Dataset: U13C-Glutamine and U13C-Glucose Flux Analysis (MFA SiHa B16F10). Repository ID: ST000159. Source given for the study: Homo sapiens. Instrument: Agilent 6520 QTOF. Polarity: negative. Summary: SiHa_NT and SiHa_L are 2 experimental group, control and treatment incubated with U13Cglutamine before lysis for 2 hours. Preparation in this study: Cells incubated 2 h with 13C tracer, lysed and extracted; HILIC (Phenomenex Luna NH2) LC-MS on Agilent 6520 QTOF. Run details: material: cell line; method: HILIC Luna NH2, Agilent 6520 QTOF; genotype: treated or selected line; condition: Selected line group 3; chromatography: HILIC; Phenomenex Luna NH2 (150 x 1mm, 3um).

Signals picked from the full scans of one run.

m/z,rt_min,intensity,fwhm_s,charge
176.005,8.90,4.0e3,10,-
822.561,8.91,4.2e3,53,1
774.529,8.95,7.0e3,44,1
325.024,8.95,6.0e3,33,1
118.047,8.98,1.3e5,60,-
74.022,8.98,1.9e4,63,1
443.128,8.98,5.1e3,86,-
176.008,8.98,4.3e3,21,-
247.038,9.05,2.1e4,72,-
255.093,9.18,1.2e4,38,-
265.144,9.18,4.9e3,84,-
367.240,9.20,6.6e3,66,-
325.027,9.20,5.6e3,24,-
441.129,9.26,1.2e4,90,-
223.046,9.28,5.8e3,52,-
249.034,9.30,8.8e3,73,-
345.087,9.30,5.0e3,65,-
189.031,9.31,7.6e3,35,-
791.555,9.33,4.8e3,40,-
442.132,9.33,4.0e3,75,-
788.543,9.38,7.8e4,40,1
274.048,9.38,4.2e3,72,-
131.080,9.43,5.2e3,33,-
956.974,9.43,4.5e3,48,-
145.059,9.46,1.1e4,36,1
814.558,9.46,7.4e3,38,-
700.527,9.48,1.6e4,93,-
174.085,9.48,7.0e3,43,-
221.049,9.50,1.5e4,50,-
278.111,9.50,4.4e3,37,1
221.110,9.51,2.0e4,34,-
261.053,9.51,5.7e3,57,1
815.561,9.51,4.0e3,42,1
701.529,9.55,7.7e3,84,-
957.969,9.55,7.0e3,49,-
258.919,9.55,4.6e3,21,-
270.974,9.61,4.8e3,21,-
216.067,9.63,3.8e4,12,1
219.077,9.63,2.8e4,13,1
218.085,9.63,9.8e3,7,-
